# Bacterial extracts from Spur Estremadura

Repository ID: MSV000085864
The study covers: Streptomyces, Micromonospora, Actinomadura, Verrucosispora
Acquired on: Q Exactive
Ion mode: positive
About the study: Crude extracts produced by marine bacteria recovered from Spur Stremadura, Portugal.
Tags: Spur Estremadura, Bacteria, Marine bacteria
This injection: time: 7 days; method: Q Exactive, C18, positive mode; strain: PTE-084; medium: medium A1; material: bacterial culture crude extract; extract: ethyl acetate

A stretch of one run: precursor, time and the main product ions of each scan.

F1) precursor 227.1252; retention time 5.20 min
86.0607 (0.5%)  86.0968 (1.0%)  90.9771 (36.7%)  114.9562 (0.8%)  116.9726 (0.5%)  117.9799 (1.0%)  153.0909 (1.0%)  158.9641 (4.0%)  161.9445 (0.6%)  161.9691 (1.9%)  162.9260 (0.9%)  162.9715 (1.1%)  163.0024 (0.8%)  185.1285 (0.7%)  209.1331 (0.6%)  209.1534 (18.2%)  227.1250 (100.0%)

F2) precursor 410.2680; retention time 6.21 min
81.0705 (40.2%)  90.9774 (30.6%)  107.0852 (31.9%)  127.1122 (39.4%)  147.1164 (31.0%)  155.1069 (54.5%)  201.1230 (100.0%)  279.1581 (62.5%)  301.2040 (40.9%)  343.8685 (26.1%)  365.2427 (75.6%)

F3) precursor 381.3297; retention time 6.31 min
129.0478 (14.2%)  131.0268 (1.4%)  145.0426 (14.7%)  212.1064 (1.0%)  251.0856 (0.9%)  335.8653 (1.8%)  347.2863 (2.0%)  363.3180 (6.5%)  365.2972 (1.9%)  381.3293 (100.0%)

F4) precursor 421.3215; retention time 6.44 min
80.9484 (1.6%)  85.1017 (61.3%)  86.1050 (24.5%)  87.1083 (3.1%)  89.8629 (1.0%)  90.9768 (1.5%)  127.1481 (4.3%)  128.1514 (2.7%)  149.0233 (100.0%)  150.0266 (87.5%)  151.0283 (40.7%)  167.0338 (4.7%)  168.0375 (4.2%)  169.0385 (2.7%)  177.8249 (1.1%)  216.9228 (1.6%)  294.1783 (1.1%)  390.2617 (1.2%)

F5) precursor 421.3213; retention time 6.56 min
80.9483 (1.6%)  85.1017 (53.2%)  86.1050 (23.4%)  87.1083 (3.0%)  90.9769 (1.6%)  121.0283 (1.1%)  127.1483 (3.3%)  128.1515 (1.9%)  149.0233 (100.0%)  150.0267 (78.4%)  151.0282 (35.8%)  167.0334 (4.7%)  168.0373 (2.3%)  169.0383 (2.1%)  256.2643 (1.0%)

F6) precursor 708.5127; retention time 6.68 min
83.9896 (4.3%)  163.9220 (5.1%)  182.0184 (5.2%)  223.9721 (4.8%)  327.0771 (9.4%)  344.9317 (5.4%)  383.1389 (22.4%)  439.2033 (51.8%)  495.1994 (7.6%)  495.2662 (100.0%)  551.3287 (58.1%)  575.8850 (6.0%)  607.3898 (67.2%)  663.4547 (47.9%)

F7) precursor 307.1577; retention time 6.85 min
90.9772 (5.4%)  197.0116 (17.1%)  198.9906 (13.1%)  213.0064 (25.3%)  214.9853 (39.8%)  225.0417 (15.9%)  229.0014 (100.0%)  230.9790 (12.1%)  232.9961 (16.4%)  239.0223 (6.7%)  239.0580 (19.3%)  241.0362 (11.3%)  247.0112 (15.7%)  248.9909 (5.9%)  255.0528 (17.5%)  257.0327 (28.0%)  267.0881 (9.0%)  307.1574 (45.8%)

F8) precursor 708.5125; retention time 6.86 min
131.9985 (1.3%)  287.0110 (1.3%)  327.0778 (9.7%)  380.7548 (1.1%)  383.1409 (27.8%)  439.2032 (54.3%)  495.2656 (100.0%)  500.8607 (1.4%)  520.3200 (1.3%)  551.3283 (53.3%)  607.3907 (57.5%)  623.4119 (1.3%)  663.4534 (47.7%)  708.5073 (1.5%)

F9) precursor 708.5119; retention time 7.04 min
327.0777 (10.8%)  383.1404 (24.2%)  439.2028 (48.5%)  495.2656 (100.0%)  543.4431 (1.1%)  551.3282 (44.5%)  607.3903 (55.0%)  621.4045 (1.2%)  663.4532 (50.3%)

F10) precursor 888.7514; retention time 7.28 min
81.0705 (3.6%)  85.1017 (26.5%)  109.0650 (1.9%)  127.0750 (3.1%)  127.1482 (5.0%)  141.1634 (2.4%)  149.0233 (100.0%)  155.0701 (20.8%)  167.0338 (24.3%)  281.2112 (6.2%)  307.1900 (4.8%)  329.1719 (1.6%)  425.3601 (2.0%)  441.2974 (7.0%)  442.3016 (6.0%)  447.3461 (1.8%)  469.3291 (9.2%)  470.3327 (9.7%)

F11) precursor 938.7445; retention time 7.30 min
85.1017 (11.5%)  99.1173 (2.5%)  141.1637 (4.5%)  149.0233 (100.0%)  167.0338 (27.4%)  307.1898 (6.3%)  447.3457 (3.4%)

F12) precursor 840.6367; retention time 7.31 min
85.1018 (11.8%)  99.1173 (1.0%)  127.1482 (1.4%)  141.1636 (3.7%)  149.0233 (100.0%)  167.0338 (24.1%)  205.0867 (4.6%)  307.1894 (4.6%)  349.2372 (2.4%)  447.3448 (2.0%)

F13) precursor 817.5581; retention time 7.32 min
171.0050 (2.4%)  189.0157 (4.7%)  245.0780 (1.1%)  329.1719 (13.1%)  371.2188 (53.6%)  469.3284 (100.0%)  510.3570 (1.2%)

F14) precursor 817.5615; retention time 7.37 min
149.0229 (4.0%)  189.0148 (4.2%)  214.0152 (3.5%)  224.0919 (3.7%)  329.1714 (10.6%)  371.2190 (53.8%)  427.1230 (4.2%)  439.2563 (3.7%)  469.3286 (100.0%)  549.5883 (3.5%)

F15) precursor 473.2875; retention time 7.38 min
85.1015 (2.6%)  157.0258 (4.2%)  171.0049 (8.3%)  185.0572 (4.6%)  269.1511 (8.3%)  283.1647 (3.5%)  315.1562 (14.4%)  316.2777 (2.6%)  327.1563 (22.9%)  328.1644 (4.6%)  357.1667 (42.8%)  359.1561 (31.9%)  371.1825 (100.0%)  385.1974 (6.0%)  399.2135 (30.2%)  427.2432 (16.7%)  455.2793 (4.7%)  473.2864 (20.1%)

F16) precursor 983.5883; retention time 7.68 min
85.0292 (8.1%)  111.9547 (4.7%)  224.0088 (5.4%)  294.9450 (6.1%)  375.7711 (5.3%)  405.1336 (5.1%)  551.6954 (5.5%)  645.3434 (20.4%)  673.3739 (13.5%)  915.4401 (7.7%)  915.6014 (100.0%)

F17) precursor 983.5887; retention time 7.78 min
405.1365 (4.8%)  531.1175 (5.0%)  576.2842 (4.1%)  645.3432 (21.3%)  673.3781 (13.0%)  915.6024 (100.0%)

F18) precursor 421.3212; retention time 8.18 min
85.1017 (68.2%)  86.1050 (30.8%)  87.1082 (3.6%)  121.0284 (1.2%)  127.1483 (4.0%)  128.1515 (3.1%)  149.0233 (100.0%)  150.0266 (83.7%)  151.0281 (39.1%)  167.0338 (5.4%)  168.0371 (4.8%)  169.0388 (2.6%)

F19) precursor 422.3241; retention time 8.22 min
85.1017 (72.9%)  86.1050 (43.4%)  87.1083 (9.0%)  122.0323 (1.2%)  127.1482 (3.7%)  128.1515 (4.2%)  129.1549 (1.3%)  149.0233 (87.7%)  150.0266 (100.0%)  151.0282 (89.4%)  152.0310 (31.2%)  167.0339 (3.1%)  168.0372 (4.7%)  169.0388 (5.1%)  170.0416 (2.1%)

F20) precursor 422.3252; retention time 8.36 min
85.1017 (49.7%)  86.1050 (30.4%)  87.1082 (6.2%)  121.0285 (1.4%)  127.1480 (2.3%)  128.1516 (2.6%)  129.1552 (1.2%)  149.0233 (92.7%)  150.0266 (100.0%)  151.0282 (96.5%)  152.0309 (33.3%)  167.0330 (1.9%)  168.0372 (2.2%)  169.0391 (2.6%)

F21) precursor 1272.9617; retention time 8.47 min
85.1017 (16.8%)  86.1050 (1.5%)  127.1482 (4.9%)  149.0233 (100.0%)  150.0266 (11.0%)  167.0339 (1.6%)  275.1638 (8.0%)  276.1672 (2.2%)  293.1745 (2.4%)  419.3153 (7.0%)  420.3179 (3.2%)

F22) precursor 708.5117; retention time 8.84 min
88.9782 (1.9%)  176.1826 (1.9%)  200.9518 (4.8%)  327.0774 (9.6%)  371.0552 (2.0%)  383.1400 (23.9%)  383.1831 (3.4%)  439.1442 (3.5%)  439.2029 (59.6%)  495.2659 (100.0%)  551.3290 (50.9%)  607.3911 (56.2%)  625.0953 (1.8%)  663.4542 (48.2%)
